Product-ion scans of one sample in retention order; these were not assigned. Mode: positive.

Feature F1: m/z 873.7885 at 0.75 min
         m/e     Relative
    588.8250          149
    572.8465          141
    520.8342          226
    468.8176          169
    465.8691          193
    464.8592          160
    452.8481          304
    446.8911          145
    436.8707          150
    430.9164          150
    400.8347          178
    384.8586          234
    378.9023          145
    362.9273          144
    332.8448          137
    316.8707          363
    260.8988          468
    258.9009          251
    244.9250          357
    243.9300          191
    242.9263         1000
    226.9525          580
    190.9118          140
    174.9388          310
    158.9644          264
    124.9227          291
    122.9245          689
    106.9506          133

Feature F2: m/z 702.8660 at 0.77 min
         m/e     Relative
    482.7780           59
    430.9123           62
    414.7907           36
    362.9258          175
    362.7795           44
    356.8336           46
    354.8341          108
    346.8032          200
    338.8599          117
    330.8285          107
    328.8325           56
    312.8575           42
    286.8478          109
    278.8163          130
    276.8182           41
    270.8738          112
    262.8416           95
    260.8442           49
    244.8705           43
    234.8940          113
    226.9514         1000
    202.8869           33
    158.9639          380
    122.9244           74
    114.8929          102
    112.8955          246
     98.9189          114
     90.9765          330

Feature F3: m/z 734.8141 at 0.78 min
         m/e     Relative
    414.7230           32
    344.8120           34
    336.7803           49
    334.7830           48
    330.8344           28
    328.8387           41
    320.8068           55
    320.7238           36
    318.8097           34
    304.7479           29
    278.8213           37
    276.8242           56
    264.8491           34
    260.8491           64
    256.8177           64
    254.8201           66
    250.8720           35
    248.8748           31
    246.7883           40
    242.9289           30
    238.8455           33
    232.9005           32
    122.9263           63
    116.8927           65
    114.8947          462
    112.8973         1000
     98.9203           45
     96.9230          105

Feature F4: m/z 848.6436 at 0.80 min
         m/e     Relative
    758.1726           36
    612.0133           35
    596.0456           34
    554.8873           42
    538.9147           64
    496.9251           32
    494.9231           36
    480.9600           55
    478.9560          100
    462.9829           69
    436.9725           58
    421.0010          117
    420.6608           30
    405.0250          182
    323.0962           69
    304.7439           46
    287.9389           46
    249.0387           49
    245.9562           32
    242.9676           63
    229.9818           32
    226.9934           62
    212.9568           75
    196.9824          103
    116.8909           58
    114.8930          457
    112.8956         1000
     96.9217           61

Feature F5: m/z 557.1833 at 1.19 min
         m/e     Relative
    290.0862         1000
    258.0597          147
    174.0387          568

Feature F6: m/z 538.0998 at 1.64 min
         m/e     Relative
    422.0553           39
    324.0154         1000
    314.0204           76
    307.0130          306
    306.0060          155
    296.0117           49
    277.9991           41
    269.9937          521
    265.9987          783
    252.9908           97
    251.9831          129
    239.9829           37
    235.0044          107
    233.9931           59
    216.9913           27
    215.9828          107
    213.9678           28
    199.9877           89
    198.9797           35
    157.9659           26

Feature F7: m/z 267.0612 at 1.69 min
         m/e     Relative
    203.0797          410
    176.0563          105
    124.0871           49
    123.0793           22
    122.0714           23
    120.0809         1000
     95.0853           25
     84.0810           20
     81.0698           25
     74.0601           24
     70.0650           31
     67.0544           27
     57.0699           39
     55.0543           29

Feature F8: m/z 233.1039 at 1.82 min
         m/e     Relative
    233.1056          613
    205.1108           63
    177.1147           80
    164.0458          106
    157.0547           44
    136.0518          162
    108.0563         1000
     81.0451           96
     70.0655          875

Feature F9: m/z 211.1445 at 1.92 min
         m/e     Relative
    211.1463          515
    205.9290           36
    193.1349           53
    187.9169           52
    141.1031           26
    138.1282           26
    138.0923          147
    126.0921          103
    125.0608           28
    124.0763           55
    114.0919           27
    110.0601           25
     98.0606          128
     95.0860           42
     91.0553           27
     88.0761          217
     86.0969          206
     86.0604           63
     84.0808           52
     81.0703           73
     72.9374           27
     72.0812          190
     70.0655         1000
     68.0498           93
     67.0546           26
     58.0653           54
     55.9347           34
     55.0545           39

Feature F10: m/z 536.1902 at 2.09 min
         m/e     Relative
    536.1920          215
    370.2707           25
    328.7662           27
    301.1207         1000
    260.0764          131
    259.0683          837
    258.0602          228
    241.8822           27
    200.0310           97
    171.0564          110
    170.0481           30
    163.9341           25
    100.0653           21
     74.8795           25

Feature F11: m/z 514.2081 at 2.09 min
         m/e     Relative
    435.7447           21
    384.1461          105
    273.9301           21
    271.8110           26
    261.1276          108
    236.0782          429
    194.0673         1000
    149.0742          161
    146.8422           26

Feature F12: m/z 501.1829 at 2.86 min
         m/e     Relative
    483.2395          164
    419.2435          323
    328.1474           64
    270.1253           40
    264.1462          363
    237.1207           71
    236.1139           57
    225.0964           54
    207.0893           71
    182.0924          133
    181.1087         1000
    180.1002           52
     86.0964           64

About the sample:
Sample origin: Burkholderia
Mass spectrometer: Orbitrap ID-X
Extract: butanol
Medium: M20
Method: Orbitrap ID-X LC-MS/MS
Project: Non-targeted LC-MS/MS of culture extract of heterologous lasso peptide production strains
